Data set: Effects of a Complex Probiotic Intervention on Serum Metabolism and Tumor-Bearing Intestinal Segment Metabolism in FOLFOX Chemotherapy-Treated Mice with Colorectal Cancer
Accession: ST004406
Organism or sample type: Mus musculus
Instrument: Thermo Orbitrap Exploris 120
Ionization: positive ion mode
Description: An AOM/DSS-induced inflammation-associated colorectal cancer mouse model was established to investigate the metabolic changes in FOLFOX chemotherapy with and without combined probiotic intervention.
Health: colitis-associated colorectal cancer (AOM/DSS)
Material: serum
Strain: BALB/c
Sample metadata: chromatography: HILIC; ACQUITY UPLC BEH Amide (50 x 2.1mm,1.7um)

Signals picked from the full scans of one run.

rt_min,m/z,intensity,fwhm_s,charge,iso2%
3.00,318.191,1.4e6,2,-,-
3.00,180.102,2.5e5,3,-,-
3.00,281.090,1.1e5,3,-,-
3.00,338.342,6.9e4,5,-,-
3.00,116.107,6.4e4,4,-,-
3.01,530.294,2.1e6,3,-,-
3.01,267.111,6.2e5,3,-,-
3.01,85.028,5.1e5,3,-,-
3.01,182.081,4.7e5,4,-,-
3.01,205.121,3.6e5,4,-,-
3.01,196.952,3.1e5,9,-,-
3.01,145.050,2.7e5,3,-,-
3.01,226.084,1.1e5,4,-,-
3.03,193.998,2.8e6,5,1,17
3.03,294.929,1.1e6,6,1,14
3.03,279.111,9.7e5,3,-,-
3.03,495.092,7.5e5,3,-,-
3.03,291.975,6.2e5,4,-,-
3.03,350.896,3.3e5,6,-,-
3.03,429.887,3.2e5,3,-,-
3.03,182.058,2.6e5,3,-,-
3.03,256.982,2.5e5,4,-,-
3.03,324.082,1.9e5,3,-,-
3.03,257.993,1.8e5,3,-,-
3.03,201.934,1.8e5,6,-,-
3.03,293.973,1.7e5,3,-,-
3.03,249.964,1.4e5,4,-,-
3.03,610.695,1.3e5,4,-,-
3.03,208.013,1.2e5,4,-,-
3.03,321.131,1.2e5,7,-,-
3.03,313.900,1.2e5,6,-,-
3.03,312.902,1.1e5,6,-,-
3.03,168.949,6.7e4,4,-,-
3.04,538.009,2.2e6,2,-,-
3.04,397.114,1.9e6,3,1,15
3.04,316.920,1.4e6,4,1,23
3.04,724.803,1.4e6,2,-,-
3.04,412.765,1.3e6,5,-,-
3.04,544.175,1.3e6,3,-,-
3.04,392.907,1.2e6,5,1,22
3.04,218.943,1.1e6,5,-,-
3.04,584.815,9.4e5,3,-,-
3.04,336.890,9.3e5,3,-,-
3.04,766.720,9.1e5,3,-,-
3.04,389.952,8.7e5,3,-,-
3.04,608.719,8.0e5,3,-,-
3.04,414.897,7.6e5,3,-,-
3.04,512.874,6.2e5,3,-,-
3.04,166.951,5.5e5,5,-,-
3.04,510.742,5.5e5,4,-,-
3.04,570.761,5.2e5,3,1,46
3.04,804.673,4.7e5,3,-,-
3.04,376.929,4.7e5,5,1,32
3.04,490.884,4.7e5,4,-,-
3.04,806.655,4.6e5,3,-,-
3.04,278.952,4.6e5,7,1,36
3.04,530.825,4.4e5,3,1,-
3.04,706.696,4.2e5,3,-,-
3.04,808.640,3.9e5,3,-,-
3.04,670.740,3.7e5,3,-,-
3.04,630.810,3.6e5,3,-,-
3.04,610.852,3.5e5,3,-,-
3.04,356.856,3.4e5,4,-,-
3.04,770.683,3.2e5,3,-,-
3.04,632.789,3.0e5,3,-,-
3.04,632.762,3.0e5,4,-,-
3.04,112.896,3.0e5,5,-,-
3.04,434.867,2.9e5,3,-,-
3.04,237.892,2.9e5,3,-,-
3.04,391.950,2.8e5,3,-,-
3.04,487.931,2.7e5,3,-,-
3.04,347.941,2.6e5,3,-,-
3.04,512.741,2.5e5,3,-,-
3.04,416.896,2.4e5,3,-,-
3.04,566.708,2.1e5,4,-,-
3.04,672.698,2.0e5,4,-,-
3.04,514.873,2.0e5,3,-,-
3.04,422.059,1.9e5,3,-,-
3.04,433.846,1.9e5,3,-,-
3.04,335.869,1.8e5,3,-,-
3.04,220.941,1.8e5,5,-,-
3.04,474.907,1.6e5,4,-,-
3.04,334.873,1.5e5,3,-,-
3.04,492.882,1.4e5,4,-,-
3.04,314.845,1.4e5,5,-,-
3.04,908.595,1.3e5,3,-,-
3.04,432.792,1.2e5,3,-,-
3.04,574.742,1.2e5,3,-,-
3.04,293.858,1.1e5,3,-,-
3.04,77.927,1.1e5,4,-,-
3.04,98.926,1.1e5,5,-,-
3.04,660.683,1.0e5,5,-,-
3.04,612.816,9.9e4,3,-,-
3.04,572.884,9.8e4,3,-,-
3.04,476.763,9.6e4,4,-,-
3.04,510.799,9.4e4,3,-,-
3.04,178.863,9.3e4,4,-,-
3.05,666.761,2.8e6,3,-,-
3.05,568.784,2.8e6,3,1,43
3.05,205.998,2.6e6,3,-,-
3.05,395.098,2.4e6,3,1,14
3.05,96.928,2.4e6,5,-,-
3.05,130.086,2.0e6,3,-,-
3.05,289.959,1.9e6,3,-,-
3.05,486.838,1.8e6,3,1,44
3.05,330.819,1.7e6,4,-,-
3.05,428.796,1.6e6,3,-,-
3.05,583.891,1.6e6,3,-,-
3.05,764.738,1.6e6,3,-,-
3.05,485.914,1.5e6,3,-,-
3.05,192.907,1.4e6,3,-,-
3.05,401.952,1.2e6,3,-,-
3.05,493.075,1.1e6,3,-,-
3.05,628.802,1.1e6,3,1,-
3.05,681.868,1.0e6,3,-,-
3.05,180.872,8.8e5,4,-,-
3.05,472.785,8.3e5,3,-,-
3.05,591.053,8.3e5,3,-,-
3.05,427.872,8.2e5,3,-,-
3.05,630.784,8.2e5,3,-,-
3.05,345.926,7.8e5,3,-,-
3.05,526.773,7.0e5,3,-,-
3.05,532.847,7.0e5,3,-,-
3.05,668.738,6.9e5,3,-,-
3.05,303.975,6.2e5,3,-,-
3.05,139.915,6.1e5,5,-,-
3.05,624.750,5.9e5,3,-,-
3.05,525.849,5.7e5,3,-,-
3.05,768.702,5.7e5,3,-,-
3.05,238.913,5.6e5,3,-,-
3.05,586.813,5.3e5,3,-,-
3.05,499.929,5.3e5,3,-,-
3.05,414.763,5.3e5,5,-,-
3.05,274.852,5.0e5,4,-,-
3.05,474.803,4.4e5,3,-,-
3.05,610.720,4.4e5,3,-,-
3.05,474.784,4.4e5,3,-,-
3.05,207.996,4.2e5,3,-,-
3.05,291.958,4.0e5,3,-,-
3.05,140.936,4.0e5,3,-,-
3.05,454.833,3.7e5,4,-,-
3.05,247.949,3.7e5,3,-,-
3.05,388.861,3.2e5,3,-,-
3.05,670.721,3.1e5,4,-,-
3.05,650.787,3.0e5,3,-,-
3.05,194.905,3.0e5,3,-,-
3.05,403.950,3.0e5,3,-,-
3.05,552.810,2.9e5,3,-,-
3.05,274.910,2.9e5,5,-,-
3.05,588.861,2.9e5,3,-,-
3.05,429.870,2.9e5,2,-,-
3.05,376.825,2.7e5,3,-,-
3.05,318.879,2.5e5,3,-,-
3.05,374.809,2.4e5,4,-,-
3.05,474.765,2.3e5,4,-,-
3.05,347.924,2.3e5,3,-,-
3.05,225.970,2.3e5,5,-,-
3.05,906.617,2.3e5,3,-,-
3.05,371.962,2.1e5,3,-,-
3.05,473.782,2.1e5,3,-,-
3.05,359.942,2.0e5,3,-,-
3.05,276.850,1.9e5,4,-,-
3.05,532.805,1.8e5,3,-,-
3.05,483.838,1.7e5,3,-,-
3.05,468.731,1.6e5,4,-,-
3.05,294.880,1.5e5,4,-,-
3.05,456.831,1.4e5,4,-,-
3.05,611.695,1.3e5,3,-,-
3.05,772.658,1.2e5,4,-,-
3.05,122.924,1.2e5,4,-,-
3.05,114.893,1.1e5,5,-,-
3.05,431.771,1.1e5,5,-,-
3.05,586.785,1.1e5,4,-,-
3.05,591.387,1.0e5,6,-,-
3.05,277.105,9.9e4,9,-,-
3.05,494.768,9.7e4,4,-,-
3.05,547.361,9.5e4,6,-,-
3.05,221.956,9.3e4,5,-,-
3.05,552.677,9.1e4,3,-,-
3.05,375.804,9.0e4,5,-,-
3.05,561.377,8.7e4,6,-,-
3.06,84.911,1.1e6,5,-,-
3.06,156.042,5.7e5,6,-,-
3.06,86.909,4.7e5,5,-,-
3.06,394.103,2.9e5,8,-,-
3.06,140.047,2.5e5,3,-,-
3.06,572.740,2.3e5,4,-,-
3.06,385.861,2.1e5,4,-,-
3.06,512.720,1.7e5,4,-,-
3.06,634.740,1.5e5,4,-,-
3.06,189.967,1.5e5,5,-,-
3.06,195.881,1.4e5,7,-,-
3.06,550.676,1.3e5,5,-,-
3.06,574.718,1.2e5,5,-,-
3.06,534.296,1.2e5,5,-,-
3.06,636.720,9.8e4,5,-,-
3.06,796.526,9.7e4,5,-,-
3.07,314.788,2.2e6,6,-,-
3.07,370.754,9.1e5,6,-,-
3.07,232.842,8.1e5,6,-,-
